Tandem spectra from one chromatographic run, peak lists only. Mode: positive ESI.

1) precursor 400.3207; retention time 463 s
mass_to_charge = { 155.9785, 162.1833, 199.0393, 212.0630, 245.2621, 283.2759, 313.2528, 382.4105, 383.4154, 398.3597 };
I = { 18, 17, 18, 25, 18, 17, 16, 100, 33, 17 };

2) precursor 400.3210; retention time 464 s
mass_to_charge = { 107.0853, 167.8922, 172.0566, 213.1716, 311.2906, 320.1414, 355.3431, 382.4057, 383.4139, 398.2340 };
I = { 69, 57, 52, 73, 91, 59, 59, 93, 100, 54 };

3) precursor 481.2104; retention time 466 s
mass_to_charge = { 185.1562, 211.9762, 300.0181, 300.7044, 303.1666, 307.0042, 345.2568, 435.9617, 463.2570, 470.3327 };
I = { 68, 71, 62, 68, 59, 64, 100, 60, 79, 82 };

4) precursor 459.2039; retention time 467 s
mass_to_charge = { 135.1176, 201.1255, 283.2175, 327.1912, 347.2046, 353.2418, 383.3116, 453.8092, 457.2905, 457.3501 };
I = { 39, 40, 39, 46, 42, 58, 45, 47, 71, 100 };

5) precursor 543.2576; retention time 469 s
mass_to_charge = { 124.0487, 179.0149, 203.1374, 294.9246, 307.2730, 316.2216, 483.3632, 508.7774, 540.3618, 540.8497 };
I = { 53, 52, 42, 45, 47, 54, 54, 48, 50, 100 };

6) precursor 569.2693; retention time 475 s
mass_to_charge = { 117.0912, 172.0931, 221.1365, 254.2982, 257.1370, 287.1427, 299.3011, 493.4047, 548.6920, 567.3726 };
I = { 69, 64, 68, 64, 71, 100, 65, 74, 83, 65 };

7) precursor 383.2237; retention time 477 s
mass_to_charge = { 100.0779, 158.9980, 199.1481, 215.1782, 289.1595, 310.6762, 315.0106, 335.3808, 341.1991, 381.3003 };
I = { 46, 49, 56, 45, 43, 44, 43, 43, 53, 100 };

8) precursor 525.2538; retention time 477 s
mass_to_charge = { 205.1103, 232.1311, 268.3038, 294.2136, 387.2371, 496.8261, 522.3627, 522.6076, 523.3629, 523.6025 };
I = { 11, 16, 12, 11, 14, 11, 11, 44, 100, 25 };

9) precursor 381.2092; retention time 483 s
mass_to_charge = { 80.0131, 126.0113, 137.1308, 213.8521, 264.1736, 294.9482, 315.0000, 321.3141, 325.2609, 338.7864 };
I = { 63, 59, 64, 63, 100, 58, 90, 58, 55, 75 };

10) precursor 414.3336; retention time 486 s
mass_to_charge = { 144.9868, 168.1888, 199.2387, 227.2419, 366.3988, 367.4111, 395.3681, 396.4219, 397.4226, 398.4319 };
I = { 13, 14, 15, 12, 25, 21, 21, 100, 29, 16 };

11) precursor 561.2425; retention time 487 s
mass_to_charge = { 132.0355, 236.2703, 306.1401, 311.3188, 509.4326, 528.8895, 558.4034, 558.9810, 559.4023, 559.5138 };
I = { 43, 46, 42, 57, 45, 46, 42, 49, 100, 45 };

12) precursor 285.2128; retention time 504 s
mass_to_charge = { 100.0820, 121.1005, 139.1133, 163.1480, 167.1541, 180.0254, 191.1844, 215.2106, 216.2073, 283.1506 };
I = { 77, 56, 86, 63, 100, 7, 70, 46, 59, 67 };

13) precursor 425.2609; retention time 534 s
mass_to_charge = { 135.0018, 222.9363, 239.1572, 299.7040, 314.9964, 354.0646, 359.0249, 384.1881, 391.6669, 422.2335 };
I = { 100, 42, 43, 47, 56, 45, 48, 51, 76, 62 };

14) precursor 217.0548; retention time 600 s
mass_to_charge = { 135.9030, 145.8846, 149.8680, 175.1245, 184.8639, 214.8924 };
I = { 72, 18, 100, 74, 77, 18 };

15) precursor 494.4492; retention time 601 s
mass_to_charge = { 135.0159, 223.0228, 270.3289, 311.9406, 357.1462, 357.8875, 359.8706, 362.9390, 457.3773, 489.8600 };
I = { 100, 59, 69, 57, 71, 62, 66, 66, 78, 67 };

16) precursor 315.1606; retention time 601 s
mass_to_charge = { 176.9411, 242.0470, 315.1651 };
I = { 86, 17, 100 };

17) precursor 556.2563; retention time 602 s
mass_to_charge = { 150.9786, 303.8705, 342.8721, 406.7772, 418.7857, 426.8267, 548.4825, 548.9067, 552.6245, 553.3779 };
I = { 71, 65, 74, 65, 65, 65, 69, 74, 100, 88 };

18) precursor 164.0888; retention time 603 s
mass_to_charge = { 98.9759, 102.0908, 120.1027, 124.9545, 125.9832, 126.9984, 144.9988, 156.0182 };
I = { 84, 88, 80, 65, 76, 94, 100, 65 };

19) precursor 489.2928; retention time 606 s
mass_to_charge = { 158.9578, 164.1382, 199.9895, 200.8686, 216.9129, 218.9283, 242.9270, 486.3527, 486.8557, 487.3576 };
I = { 38, 44, 36, 39, 42, 41, 36, 98, 100, 86 };

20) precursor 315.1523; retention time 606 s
mass_to_charge = { 155.0453, 165.1315, 177.1502, 249.0039, 250.1514, 268.2615, 268.8453, 302.9482, 313.1965 };
I = { 56, 18, 66, 86, 90, 58, 100, 80, 84 };

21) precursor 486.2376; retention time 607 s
mass_to_charge = { 119.9990, 150.0125, 216.9186, 226.9569, 261.1445, 265.9552, 285.9926, 339.2403, 483.2833, 483.8610 };
I = { 55, 65, 57, 54, 54, 51, 96, 54, 65, 100 };

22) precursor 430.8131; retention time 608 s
mass_to_charge = { 158.9678, 162.0539, 164.1074, 213.0145, 226.9518, 268.0560, 311.2972, 317.0860, 362.9233, 391.1118 };
I = { 11, 11, 9, 8, 100, 11, 9, 9, 10, 10 };

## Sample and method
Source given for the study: Homo sapiens
MS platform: maXis
Title: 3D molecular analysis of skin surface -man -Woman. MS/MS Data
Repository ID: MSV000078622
